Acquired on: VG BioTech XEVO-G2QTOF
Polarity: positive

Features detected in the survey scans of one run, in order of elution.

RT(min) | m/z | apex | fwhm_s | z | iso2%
0.05 | 163.940 | 5.2e2 | 1 | - | -
0.08 | 143.960 | 3.7e2 | 1 | - | -
0.10 | 145.931 | 3.2e2 | 1 | - | -
0.12 | 281.053 | 3.8e2 | 1 | - | -
0.13 | 159.968 | 5.1e2 | 2 | - | -
0.14 | 97.970 | 3.3e2 | 2 | - | -
0.15 | 184.987 | 3.5e2 | 1 | - | -
0.17 | 142.963 | 3.4e2 | 1 | - | -
0.17 | 163.939 | 4.5e2 | 2 | - | -
0.17 | 182.985 | 6.9e2 | 7 | - | -
0.17 | 159.967 | 5.0e2 | 1 | - | -
0.18 | 143.959 | 4.1e2 | 1 | - | -
0.20 | 128.954 | 3.6e2 | 1 | - | -
0.21 | 159.969 | 3.6e2 | 1 | - | -
0.23 | 184.984 | 3.3e2 | 4 | - | -
0.24 | 135.945 | 7.7e2 | 5 | - | -
0.25 | 163.938 | 4.0e2 | 0 | - | -
0.25 | 118.943 | 3.7e2 | 1 | - | -
0.26 | 281.051 | 3.8e2 | 1 | - | -
0.27 | 130.966 | 6.3e2 | 5 | - | -
0.29 | 159.969 | 4.2e2 | 2 | - | -
0.29 | 182.988 | 4.8e2 | 2 | 1 | -
0.31 | 118.942 | 3.9e2 | 2 | - | -
0.31 | 182.983 | 5.5e2 | 1 | 1 | -
0.34 | 143.959 | 4.1e2 | 1 | - | -
0.35 | 135.945 | 5.9e2 | 3 | - | -
0.35 | 159.971 | 3.4e2 | 1 | - | -
0.36 | 163.943 | 3.7e2 | 1 | - | -
0.38 | 159.968 | 4.2e2 | 4 | - | -
0.38 | 163.939 | 4.8e2 | 3 | - | -
0.38 | 281.052 | 3.2e2 | 1 | - | -
0.40 | 118.942 | 3.7e2 | 3 | - | -
0.41 | 143.959 | 4.3e2 | 3 | - | -
0.42 | 182.985 | 6.0e2 | 5 | - | -
0.43 | 135.945 | 6.4e2 | 10 | - | -
0.45 | 163.940 | 4.6e2 | 2 | - | -
0.47 | 184.984 | 3.4e2 | 1 | - | -
0.48 | 182.985 | 5.2e2 | 1 | - | -
0.48 | 143.958 | 3.4e2 | 1 | - | -
0.49 | 118.942 | 3.4e2 | 1 | - | -
0.49 | 163.941 | 5.0e2 | 6 | - | -
0.49 | 143.960 | 3.8e2 | 2 | - | -
0.51 | 135.943 | 4.7e2 | 1 | - | -
0.52 | 159.968 | 4.2e2 | 3 | - | -
0.53 | 182.986 | 5.4e2 | 3 | - | -
0.56 | 143.960 | 4.7e2 | 2 | - | -
0.58 | 163.939 | 4.6e2 | 3 | - | -
0.58 | 118.944 | 3.3e2 | 1 | - | -
0.59 | 128.954 | 4.4e2 | 1 | - | -
0.60 | 186.955 | 6.0e2 | 1 | - | -
0.60 | 182.985 | 5.2e2 | 4 | - | -
0.64 | 113.964 | 7.5e2 | 7 | - | -
0.64 | 118.943 | 3.3e2 | 1 | - | -
0.64 | 130.965 | 4.6e2 | 2 | - | -
0.65 | 135.947 | 5.9e2 | 1 | - | -
0.65 | 182.987 | 4.7e2 | 1 | - | -
0.66 | 135.945 | 6.1e2 | 2 | 1 | -
0.66 | 139.965 | 3.4e2 | 2 | - | -
0.66 | 186.957 | 7.2e2 | 5 | - | -
0.67 | 128.951 | 6.0e2 | 3 | - | -
0.68 | 182.986 | 5.9e2 | 1 | - | -
0.70 | 112.112 | 5.1e2 | 1 | - | -
0.70 | 129.139 | 8.1e2 | 2 | - | -
0.70 | 202.975 | 5.7e2 | 0 | - | -
0.71 | 153.034 | 7.2e2 | 1 | - | -
0.71 | 86.993 | 8.6e2 | 3 | - | -
0.71 | 225.985 | 5.3e2 | 1 | - | -
0.71 | 157.016 | 3.2e2 | 4 | - | -
0.72 | 152.037 | 8.6e2 | 4 | - | -
0.72 | 198.943 | 5.7e2 | 0 | - | -
0.72 | 218.984 | 5.0e2 | 2 | - | -
0.72 | 184.962 | 4.9e2 | 2 | - | -
0.72 | 158.016 | 3.9e2 | 1 | - | -
0.72 | 183.964 | 3.9e2 | 3 | - | -
0.72 | 216.951 | 3.4e2 | 2 | - | -
0.72 | 240.918 | 8.1e2 | 3 | - | -
0.72 | 115.989 | 4.6e2 | 1 | - | -
0.72 | 68.983 | 3.2e2 | 2 | - | -
0.72 | 153.952 | 3.2e2 | 1 | - | -
0.72 | 225.990 | 4.5e2 | 1 | - | -
0.72 | 116.985 | 3.7e2 | 1 | - | -
0.73 | 151.949 | 5.9e2 | 3 | - | -
0.73 | 224.993 | 5.0e2 | 1 | - | -
0.73 | 153.948 | 4.1e2 | 2 | - | -
0.73 | 268.949 | 4.0e2 | 2 | - | -
0.73 | 105.003 | 7.1e2 | 3 | - | -
0.74 | 115.107 | 5.4e2 | 2 | - | -
0.74 | 125.986 | 4.0e2 | 2 | - | -
0.75 | 202.973 | 4.8e2 | 1 | - | -
0.75 | 158.960 | 3.6e2 | 1 | - | -
0.75 | 116.071 | 7.7e2 | 2 | - | -
0.75 | 323.164 | 4.4e2 | 1 | - | -
0.76 | 130.087 | 7.8e2 | 2 | - | -
0.76 | 369.170 | 4.0e2 | 1 | - | -
0.76 | 147.113 | 4.2e2 | 1 | - | -
0.77 | 129.139 | 3.2e2 | 2 | - | -
0.77 | 321.865 | 6.1e2 | 1 | - | -
0.77 | 132.131 | 3.5e2 | 2 | - | -
0.77 | 404.824 | 6.6e2 | 1 | - | -
0.77 | 175.118 | 4.8e2 | 0 | - | -
